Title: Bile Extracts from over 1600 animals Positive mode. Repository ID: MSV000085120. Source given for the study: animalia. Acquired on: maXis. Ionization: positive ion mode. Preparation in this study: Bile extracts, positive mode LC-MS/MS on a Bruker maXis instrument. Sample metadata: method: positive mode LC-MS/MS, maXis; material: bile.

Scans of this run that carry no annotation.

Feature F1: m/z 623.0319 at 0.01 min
269.938:5; 287.944:4; 289.944:7; 290.927:5; 329.958:4;
331.953:13; 351.960:10; 352.944:4; 353.955:6; 373.965:6;
393.970:25; 395.963:5; 413.976:17; 415.971:16; 455.987:23;
457.984:6; 475.994:24; 477.988:43; 540.007:100; 541.010:12;
558.018:32; 623.032:90

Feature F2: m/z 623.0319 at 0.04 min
125.990:5; 269.937:6; 287.949:5; 289.943:9; 290.924:5;
331.953:13; 333.947:4; 351.958:11; 353.953:7; 393.970:27;
413.979:18; 415.970:14; 455.985:23; 457.982:8; 475.994:27;
477.989:41; 478.986:6; 540.005:100; 541.009:13; 558.015:32;
559.017:5; 623.032:92

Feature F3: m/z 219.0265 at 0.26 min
104.106:100; 105.103:2; 114.089:6; 118.083:4; 125.105:2;
133.035:3; 134.096:3; 138.049:2; 143.116:42; 144.102:12;
146.093:2; 162.018:3; 173.035:2; 173.090:3; 175.085:5;
175.111:2; 176.052:2; 176.071:3; 189.093:2; 203.111:5;
204.091:16; 217.108:2

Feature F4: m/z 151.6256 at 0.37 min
104.066:7; 106.039:6; 106.068:18; 108.038:11; 108.072:6;
110.034:60; 110.059:9; 114.089:6; 114.129:16; 119.038:9;
121.082:6; 123.046:16; 123.066:26; 127.054:7; 128.046:12;
131.003:6; 135.035:8; 135.053:14; 136.016:8; 137.044:6;
141.135:11; 150.075:100

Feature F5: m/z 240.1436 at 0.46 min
97.028:100; 98.094:13; 99.047:30; 106.031:16; 109.027:34;
115.038:14; 122.036:12; 126.057:13; 127.041:42; 128.043:15;
136.901:13; 141.063:16; 145.048:39; 146.999:12; 158.990:12;
167.118:12; 176.080:16; 177.013:15; 181.098:13; 182.085:12;
195.106:21; 196.098:59

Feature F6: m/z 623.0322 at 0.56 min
287.947:4; 289.943:8; 329.955:5; 331.952:11; 333.947:5;
351.959:11; 353.960:4; 373.966:5; 393.971:24; 395.963:6;
413.975:14; 415.972:14; 455.988:21; 457.977:7; 475.991:26;
477.989:43; 478.988:4; 540.005:100; 541.010:11; 558.019:34;
559.020:5; 623.030:84

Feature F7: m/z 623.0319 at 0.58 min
269.940:5; 289.941:8; 290.930:5; 291.940:5; 311.950:5;
331.952:13; 351.957:10; 353.957:4; 373.965:6; 393.970:22;
395.968:5; 413.976:12; 415.971:14; 455.987:19; 457.982:8;
475.993:23; 477.988:38; 478.984:6; 540.006:100; 541.008:13;
558.019:31; 623.033:89

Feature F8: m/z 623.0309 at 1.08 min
125.991:4; 269.937:4; 287.949:4; 289.944:7; 290.929:4;
291.935:5; 331.953:11; 351.959:7; 353.955:5; 373.966:5;
393.970:25; 413.976:15; 415.972:16; 455.987:21; 457.984:7;
475.992:25; 477.989:37; 478.991:4; 540.006:100; 541.006:12;
558.017:37; 623.032:94

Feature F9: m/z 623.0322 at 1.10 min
269.939:5; 287.946:5; 289.944:6; 290.927:5; 291.936:5;
331.955:12; 333.949:5; 351.960:10; 353.960:5; 373.963:6;
393.969:23; 413.975:15; 415.973:13; 455.988:19; 457.982:5;
475.993:23; 477.989:39; 540.007:100; 541.009:12; 558.018:33;
559.017:5; 623.031:85

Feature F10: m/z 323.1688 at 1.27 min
115.088:10; 121.029:100; 133.097:7; 134.062:7; 137.052:6;
138.054:8; 158.126:6; 172.112:12; 186.071:6; 189.084:5;
192.046:5; 192.098:12; 195.074:5; 217.092:9; 222.958:5;
233.154:6; 233.941:5; 235.106:15; 236.084:24; 237.093:5;
289.108:5; 323.171:15

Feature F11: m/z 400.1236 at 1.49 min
149.987:5; 151.980:8; 155.010:9; 161.043:20; 162.048:10;
176.071:100; 177.077:7; 177.999:9; 178.051:80; 179.050:16;
186.964:6; 187.098:5; 188.036:8; 192.065:12; 207.884:5;
212.074:5; 213.837:6; 220.061:47; 231.022:9; 340.106:6;
356.812:6; 382.103:9

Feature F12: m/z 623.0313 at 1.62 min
269.938:5; 287.947:6; 289.944:8; 290.928:5; 331.954:14;
333.951:5; 351.959:10; 353.954:5; 373.965:5; 393.970:26;
395.967:6; 413.978:16; 415.971:15; 455.990:21; 457.984:7;
475.992:27; 477.989:40; 478.987:5; 540.006:100; 541.007:13;
558.016:35; 623.031:91

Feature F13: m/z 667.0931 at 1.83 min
220.985:2; 227.980:2; 289.035:2; 331.955:2; 475.995:2;
477.968:5; 539.962:4; 540.003:11; 540.895:2; 541.008:2;
558.021:5; 621.900:7; 622.031:100; 622.106:3; 622.931:2;
623.035:13; 623.999:2; 624.040:2

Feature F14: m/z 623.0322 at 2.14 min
125.991:4; 289.943:6; 290.931:5; 311.950:4; 329.959:5;
331.953:12; 351.960:9; 353.953:4; 373.964:6; 393.971:21;
413.975:16; 415.974:13; 416.962:4; 455.987:18; 457.984:6;
475.994:24; 477.988:36; 478.982:5; 540.006:100; 541.012:11;
558.017:31; 623.032:80

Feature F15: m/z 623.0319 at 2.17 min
269.937:5; 287.948:6; 289.941:8; 291.939:5; 329.956:6;
331.953:13; 333.950:5; 351.960:9; 353.955:5; 393.971:22;
413.975:13; 415.973:14; 455.988:23; 457.987:6; 475.994:25;
477.990:40; 539.898:6; 540.005:100; 541.011:15; 558.018:36;
559.017:5; 623.031:88

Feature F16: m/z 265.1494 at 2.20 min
117.029:12; 117.067:7; 119.038:7; 120.089:6; 121.030:6;
121.081:7; 123.069:7; 145.027:48; 146.029:15; 146.063:6;
149.061:19; 162.974:7; 177.003:7; 177.058:100; 178.059:21;
184.027:6; 187.090:7; 190.089:11; 207.108:6; 214.969:9;
223.028:8; 245.140:8

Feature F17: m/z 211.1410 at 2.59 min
103.054:5; 107.048:4; 109.084:4; 120.075:4; 138.124:7;
140.051:6; 145.095:3; 150.003:4; 151.037:5; 151.110:3;
153.021:3; 153.066:4; 154.070:11; 155.082:6; 164.013:3;
166.120:3; 167.065:12; 180.063:4; 183.139:4; 185.071:100;
195.050:6; 198.011:4

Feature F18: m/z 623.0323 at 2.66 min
274.931:4; 287.943:5; 289.943:9; 290.928:6; 291.937:6;
329.957:4; 331.954:12; 351.959:11; 353.953:6; 393.971:27;
395.963:6; 413.978:17; 415.972:16; 455.988:21; 457.982:7;
475.994:25; 477.987:41; 478.985:5; 540.006:100; 541.009:11;
558.015:35; 623.032:91

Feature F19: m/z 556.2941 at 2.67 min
124.082:9; 125.110:6; 144.068:7; 156.018:16; 177.045:10;
204.043:30; 209.087:36; 213.123:100; 214.131:11; 227.102:23;
228.109:13; 245.100:7; 265.142:6; 277.091:7; 279.092:49;
279.123:28; 280.087:7; 280.117:16; 281.099:14; 281.136:14;
301.075:21; 463.085:7

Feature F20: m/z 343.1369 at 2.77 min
95.049:4; 106.027:16; 116.067:4; 121.027:5; 124.039:41;
143.034:4; 144.044:5; 152.063:4; 175.086:100; 176.090:12;
181.037:4; 181.105:6; 192.069:4; 193.093:6; 205.965:4;
232.150:4; 233.030:4; 245.102:5; 256.124:5; 265.075:4;
280.108:4; 327.082:16

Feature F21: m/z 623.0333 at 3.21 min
269.938:4; 287.944:5; 289.944:7; 290.926:4; 331.952:11;
351.959:7; 353.954:5; 373.962:5; 393.969:21; 413.975:16;
415.973:15; 416.964:5; 455.988:20; 457.985:7; 475.994:21;
477.991:37; 478.982:5; 540.005:100; 541.010:12; 558.018:31;
559.015:4; 623.033:89

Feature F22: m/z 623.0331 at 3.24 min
125.990:4; 269.938:4; 289.942:8; 290.929:6; 329.961:5;
331.954:14; 333.947:5; 351.959:9; 353.956:8; 373.966:5;
393.971:24; 413.980:17; 415.974:13; 455.986:21; 457.984:6;
475.992:23; 477.989:37; 478.987:6; 540.008:100; 541.008:12;
558.017:30; 623.031:91

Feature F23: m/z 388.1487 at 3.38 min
130.063:14; 145.076:7; 151.038:100; 152.048:14; 175.087:22;
175.113:7; 182.091:11; 199.091:12; 211.092:8; 212.988:7;
216.082:8; 255.053:9; 255.111:8; 256.089:8; 283.079:10;
295.059:22; 309.078:13; 323.052:9; 323.087:8; 371.187:7;
372.159:7; 388.145:8

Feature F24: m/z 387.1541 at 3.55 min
105.031:13; 111.046:13; 129.100:8; 135.042:30; 135.072:7;
138.058:9; 147.040:15; 149.028:6; 150.991:9; 151.040:100;
152.040:12; 153.041:10; 170.126:8; 175.095:8; 177.052:15;
221.075:8; 237.108:10; 253.089:38; 254.086:15; 271.096:21;
288.158:7; 321.193:7

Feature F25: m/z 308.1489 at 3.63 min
95.052:2; 117.001:1; 117.031:13; 134.037:1; 135.038:2;
145.028:78; 146.031:12; 147.023:1; 149.031:2; 149.061:13;
163.036:2; 176.983:1; 177.054:100; 178.060:13; 197.094:2;
218.869:2; 246.063:2; 248.173:2; 277.076:5; 278.087:2;
288.199:2; 306.186:2

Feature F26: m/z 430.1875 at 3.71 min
112.037:9; 163.026:5; 163.078:13; 171.071:5; 174.092:8;
177.091:11; 178.012:5; 203.068:4; 203.143:11; 217.087:5;
217.160:100; 218.159:19; 233.081:7; 233.148:11; 235.121:5;
235.169:25; 236.170:8; 237.022:6; 267.070:4; 283.073:6;
291.141:6; 396.095:4

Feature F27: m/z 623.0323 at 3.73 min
245.938:5; 287.948:5; 289.943:6; 291.940:6; 331.953:11;
351.959:6; 352.949:5; 353.953:7; 393.971:23; 395.969:4;
413.977:12; 415.974:16; 455.986:19; 457.985:7; 475.992:23;
477.987:37; 478.995:5; 540.007:96; 541.010:12; 558.015:34;
559.020:4; 623.031:100

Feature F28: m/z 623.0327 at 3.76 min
287.949:6; 289.944:7; 290.930:5; 329.961:5; 331.955:11;
333.949:5; 349.963:5; 351.961:8; 353.956:5; 391.975:4;
393.972:20; 413.972:13; 415.974:16; 455.986:21; 457.986:7;
475.993:22; 477.988:41; 478.990:5; 540.005:94; 541.011:11;
558.016:32; 623.031:100

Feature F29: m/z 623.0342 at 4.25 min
125.991:4; 287.949:4; 289.943:8; 291.937:6; 311.951:5;
329.961:5; 331.954:11; 351.959:7; 353.954:5; 393.970:26;
395.967:5; 413.977:16; 415.970:13; 455.987:19; 457.981:5;
475.996:22; 477.989:43; 478.987:6; 540.006:94; 541.005:11;
558.017:34; 623.032:100

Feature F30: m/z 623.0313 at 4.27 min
269.939:5; 287.949:6; 289.944:8; 291.942:5; 331.954:12;
351.960:10; 352.945:4; 353.958:6; 373.962:5; 393.969:24;
413.978:13; 415.971:18; 416.956:4; 455.986:21; 457.985:8;
475.995:22; 477.988:41; 540.005:100; 541.009:12; 558.017:33;
559.022:5; 623.032:82

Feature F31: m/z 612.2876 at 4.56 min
215.147:3; 217.118:5; 229.142:3; 233.158:3; 256.018:14;
274.021:4; 295.062:47; 296.041:6; 296.066:10; 542.301:4;
556.259:4; 558.246:5; 559.255:3; 560.298:7; 574.218:4;
576.235:4; 577.249:3; 594.283:11; 595.291:4; 609.314:3;
610.278:5; 612.289:100

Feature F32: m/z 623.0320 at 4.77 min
269.935:5; 287.948:5; 289.941:7; 291.938:4; 331.953:10;
333.951:4; 351.959:10; 353.953:5; 391.976:4; 393.973:21;
395.960:6; 413.975:15; 415.975:13; 455.987:19; 457.980:8;
475.995:22; 477.989:45; 478.988:4; 540.005:90; 541.007:15;
558.016:31; 623.033:100

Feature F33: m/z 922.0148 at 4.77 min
141.010:2; 141.050:2; 142.059:3; 147.037:2; 172.100:2;
177.060:2; 203.176:2; 208.114:2; 269.081:2; 283.062:2;
308.218:2; 405.354:2; 413.145:2; 436.343:2; 441.374:2;
447.358:2; 505.557:2; 555.063:3; 590.099:2; 678.001:2;
790.004:2; 922.016:100

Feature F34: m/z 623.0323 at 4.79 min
125.992:4; 274.929:5; 287.949:5; 289.941:8; 290.926:4;
311.946:6; 331.955:12; 351.961:10; 353.959:5; 373.964:5;
393.971:25; 413.976:15; 415.971:14; 455.989:22; 457.987:8;
475.991:25; 477.988:41; 478.981:7; 540.005:100; 541.006:15;
558.018:35; 623.031:96

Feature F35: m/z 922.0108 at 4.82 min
109.096:3; 119.085:3; 141.018:12; 147.061:4; 189.162:5;
191.179:3; 193.159:3; 201.161:3; 203.181:8; 215.182:4;
217.197:3; 229.195:8; 255.201:4; 257.221:5; 269.222:3;
365.315:4; 405.269:3; 405.355:11; 423.360:39; 424.363:9;
581.391:5; 922.015:100

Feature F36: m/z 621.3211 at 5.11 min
124.039:72; 125.041:5; 289.943:7; 291.937:5; 331.955:13;
351.956:8; 353.957:7; 393.972:22; 395.970:5; 413.978:12;
415.974:17; 450.301:6; 455.983:18; 457.982:5; 475.994:24;
477.988:36; 478.990:6; 480.278:6; 540.006:100; 541.010:9;
558.015:32; 603.308:12

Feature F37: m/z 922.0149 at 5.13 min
168.063:2; 186.115:2; 189.163:2; 229.111:2; 298.244:2;
310.113:2; 314.091:2; 318.237:2; 364.225:1; 377.030:2;
392.105:2; 405.358:2; 409.209:2; 513.358:1; 522.325:3;
528.300:2; 537.256:2; 579.379:2; 677.969:2; 789.998:4;
860.202:2; 922.012:100

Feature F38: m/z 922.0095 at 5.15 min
109.102:3; 177.051:2; 246.126:2; 271.044:2; 280.255:2;
283.069:2; 310.209:2; 316.279:2; 385.110:2; 409.262:3;
423.356:3; 477.116:11; 478.118:3; 479.115:2; 495.127:3;
544.322:3; 677.967:2; 919.388:2; 919.465:4; 919.500:6;
920.506:5; 922.011:100

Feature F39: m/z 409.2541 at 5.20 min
107.085:8; 135.083:6; 137.131:4; 145.094:5; 148.123:4;
171.121:4; 177.126:6; 189.168:5; 197.094:5; 202.161:4;
217.155:5; 219.155:4; 224.158:5; 252.846:4; 255.173:4;
309.158:5; 347.122:5; 349.231:6; 368.200:4; 394.246:4;
407.222:4; 409.254:100

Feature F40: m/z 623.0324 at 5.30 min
269.940:5; 287.945:5; 289.941:9; 290.927:6; 311.941:4;
329.957:5; 331.951:13; 351.958:10; 353.958:6; 391.978:5;
393.970:27; 413.976:16; 415.974:17; 455.986:20; 457.992:6;
475.994:22; 477.990:41; 478.978:5; 540.004:100; 541.011:14;
558.018:32; 623.033:82

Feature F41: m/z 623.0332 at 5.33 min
125.991:5; 269.934:5; 287.948:5; 289.944:9; 290.929:5;
291.940:5; 329.961:6; 331.954:10; 351.961:13; 393.968:24;
413.978:16; 415.969:12; 455.986:20; 457.979:6; 475.992:28;
477.991:38; 478.992:5; 540.006:100; 541.010:11; 558.018:35;
559.020:5; 623.032:87

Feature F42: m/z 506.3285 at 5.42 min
107.082:21; 119.085:35; 121.101:29; 126.019:33; 133.100:40;
135.117:37; 145.100:24; 147.116:59; 149.130:23; 159.117:22;
161.131:58; 163.150:28; 173.134:23; 175.146:40; 185.132:24;
189.160:44; 201.162:93; 203.179:35; 215.181:100; 243.212:23;
250.108:24; 381.312:40

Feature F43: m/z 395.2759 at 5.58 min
107.084:5; 140.104:6; 147.113:5; 172.130:12; 184.077:5;
203.146:4; 208.104:5; 219.169:5; 229.084:4; 231.096:5;
240.186:5; 241.121:4; 247.081:4; 347.286:7; 353.219:13;
359.312:5; 377.296:14; 377.322:16; 378.317:4; 379.237:7;
393.262:12; 395.275:100

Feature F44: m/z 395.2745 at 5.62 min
110.075:21; 133.102:37; 135.118:22; 150.132:22; 156.077:22;
161.129:26; 171.119:21; 265.193:25; 276.198:23; 283.052:31;
283.066:39; 293.208:21; 294.217:41; 295.227:23; 313.083:22;
332.265:21; 347.205:22; 359.309:25; 377.299:25; 393.192:34;
393.251:48; 395.271:100

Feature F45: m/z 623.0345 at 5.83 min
287.947:5; 289.939:7; 290.928:6; 311.946:5; 331.954:12;
349.960:4; 351.959:10; 353.948:5; 393.969:24; 395.955:4;
413.979:15; 415.973:19; 416.962:5; 455.986:22; 457.984:6;
475.993:25; 477.987:38; 478.981:4; 540.006:100; 541.007:11;
558.017:37; 623.031:93

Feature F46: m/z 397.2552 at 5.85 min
95.085:10; 107.082:9; 121.100:12; 123.118:10; 144.103:13;
147.116:14; 173.129:16; 201.158:11; 209.109:49; 223.124:50;
242.213:21; 261.169:9; 309.166:100; 310.169:16; 349.226:40;
351.309:12; 363.191:10; 379.252:12; 395.209:12; 395.246:14;
395.278:17; 395.324:13

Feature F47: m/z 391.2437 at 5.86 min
95.076:4; 97.103:4; 105.071:7; 109.099:5; 125.098:6;
133.099:4; 135.117:5; 145.093:4; 151.116:5; 161.130:4;
163.112:8; 163.149:3; 173.119:6; 189.132:4; 219.165:4;
241.192:4; 259.209:4; 262.231:3; 277.215:6; 278.198:4;
389.320:3; 391.242:100

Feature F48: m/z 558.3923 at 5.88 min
119.080:1; 122.060:2; 123.044:2; 133.097:2; 145.106:1;
159.118:1; 173.129:2; 175.148:2; 177.126:1; 201.165:2;
213.166:1; 227.180:1; 233.161:2; 422.344:3; 436.355:63;
437.360:21; 438.363:3; 497.354:3; 528.386:15; 529.389:6;
530.375:2; 558.394:100

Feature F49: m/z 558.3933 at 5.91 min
107.088:4; 109.099:6; 110.094:3; 145.084:3; 147.111:6;
173.134:5; 190.158:4; 192.182:3; 201.163:3; 436.354:60;
437.359:23; 438.353:4; 497.277:3; 497.356:13; 498.306:3;
498.355:6; 528.300:4; 528.378:13; 529.385:8; 530.400:5;
556.394:4; 558.391:100

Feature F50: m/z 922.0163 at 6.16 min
146.977:3; 161.042:3; 220.145:3; 241.077:3; 300.308:3;
303.154:5; 319.199:3; 327.166:3; 349.192:4; 349.222:4;
356.215:3; 357.190:3; 409.289:3; 410.175:3; 423.392:3;
441.392:3; 451.209:3; 534.228:3; 537.268:4; 539.375:3;
549.359:3; 922.009:100

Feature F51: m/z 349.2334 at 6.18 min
97.053:8; 101.020:5; 107.086:8; 121.083:8; 131.088:10;
145.100:5; 151.061:5; 175.152:8; 186.107:5; 187.147:7;
201.124:6; 209.121:6; 236.162:6; 262.247:6; 290.233:7;
313.164:10; 317.300:6; 319.275:7; 331.152:7; 347.209:8;
347.306:8; 349.233:100

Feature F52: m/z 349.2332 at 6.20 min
95.086:51; 105.065:56; 107.058:47; 107.081:56; 128.911:45;
133.090:58; 147.108:39; 149.044:47; 160.095:51; 162.030:42;
165.127:41; 179.097:42; 195.100:100; 199.016:47; 203.111:41;
247.094:65; 253.198:39; 257.213:40; 279.135:39; 279.238:54;
347.217:67; 347.321:63

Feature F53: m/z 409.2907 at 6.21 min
121.102:4; 130.085:13; 145.101:7; 161.135:4; 171.119:4;
193.125:4; 208.123:4; 238.152:7; 240.264:7; 254.288:6;
269.102:4; 306.307:9; 324.320:11; 325.330:7; 339.202:4;
352.320:4; 365.346:10; 367.248:18; 369.345:35; 370.359:5;
379.291:4; 409.293:100

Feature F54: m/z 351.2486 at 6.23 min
105.073:8; 107.089:4; 119.085:7; 123.078:5; 127.036:4;
131.079:5; 175.097:4; 178.038:4; 187.003:5; 187.149:4;
241.049:6; 255.054:4; 259.125:4; 295.196:4; 312.212:4;
333.129:4; 335.122:4; 335.163:9; 349.124:5; 349.165:9;
349.231:21; 351.246:100

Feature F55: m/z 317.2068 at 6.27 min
96.071:47; 109.076:39; 119.084:52; 123.076:19; 131.080:23;
135.122:21; 137.090:23; 147.122:22; 149.135:19; 173.137:22;
175.144:19; 179.145:29; 181.158:24; 193.157:24; 203.109:19;
207.169:21; 219.160:24; 227.257:20; 245.236:48; 248.155:20;
260.131:31; 317.211:100

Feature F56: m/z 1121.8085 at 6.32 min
111.119:1; 149.133:1; 161.142:1; 189.164:1; 201.158:1;
213.153:1; 215.179:1; 217.194:2; 285.262:1; 293.122:1;
409.304:1; 414.310:1; 453.207:1; 515.314:1; 529.248:1;
631.321:1; 681.638:3; 682.631:4; 683.662:1; 828.703:1;
975.734:1; 1121.808:100

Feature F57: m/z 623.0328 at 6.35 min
204.975:6; 287.950:6; 289.939:6; 329.953:6; 331.953:12;
349.233:6; 351.958:8; 393.970:25; 395.966:6; 411.983:5;
413.973:18; 415.974:12; 455.986:19; 457.984:8; 475.991:25;
477.987:38; 478.986:5; 540.008:100; 541.010:12; 557.945:6;
558.017:35; 623.032:95

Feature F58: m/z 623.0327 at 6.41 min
204.970:6; 287.943:6; 289.943:8; 301.137:6; 329.957:6;
331.951:11; 347.219:11; 349.236:8; 351.963:10; 353.958:6;
373.960:5; 393.965:23; 413.978:18; 415.972:14; 455.992:20;
457.986:6; 475.984:18; 477.987:41; 540.005:100; 541.009:10;
558.015:40; 623.029:85

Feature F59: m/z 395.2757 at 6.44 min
107.090:49; 109.100:37; 127.078:33; 129.072:31; 132.086:30;
133.101:37; 135.113:34; 149.136:33; 161.137:67; 171.033:29;
173.139:30; 203.182:37; 213.030:37; 223.147:35; 225.152:36;
243.202:30; 277.225:30; 301.141:31; 377.225:29; 377.337:29;
393.248:36; 393.354:100

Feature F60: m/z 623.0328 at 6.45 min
248.981:6; 287.950:5; 289.943:9; 331.954:16; 351.962:14;
371.966:5; 373.963:5; 391.975:5; 393.972:22; 395.964:5;
413.972:16; 415.967:15; 455.988:20; 457.981:8; 475.991:18;
477.989:41; 478.993:5; 540.005:100; 540.969:7; 541.005:11;
558.017:36; 623.032:93

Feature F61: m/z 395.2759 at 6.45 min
109.102:14; 121.097:8; 135.115:8; 147.116:9; 149.127:7;
159.117:8; 162.142:6; 164.145:7; 165.153:7; 172.116:7;
185.134:6; 189.110:7; 196.127:6; 206.126:7; 213.162:8;
217.197:8; 252.184:6; 312.286:7; 332.307:6; 393.254:6;
393.335:11; 395.276:100

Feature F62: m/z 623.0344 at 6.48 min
219.171:5; 274.933:5; 289.943:10; 309.954:4; 311.944:5;
331.955:12; 333.947:5; 351.959:11; 393.970:20; 395.963:5;
413.979:17; 415.976:13; 455.988:19; 457.979:6; 475.993:21;
477.987:46; 478.994:5; 540.007:100; 541.011:13; 558.019:30;
559.017:5; 623.029:92

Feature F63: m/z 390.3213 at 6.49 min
107.087:3; 109.103:13; 125.096:8; 133.104:4; 149.051:7;
155.109:4; 167.053:9; 173.115:9; 207.016:3; 223.062:35;
224.068:8; 225.043:100; 226.042:20; 227.026:17; 277.216:5;
283.032:4; 284.029:3; 285.005:5; 299.061:33; 300.058:11;
301.055:4; 351.165:4
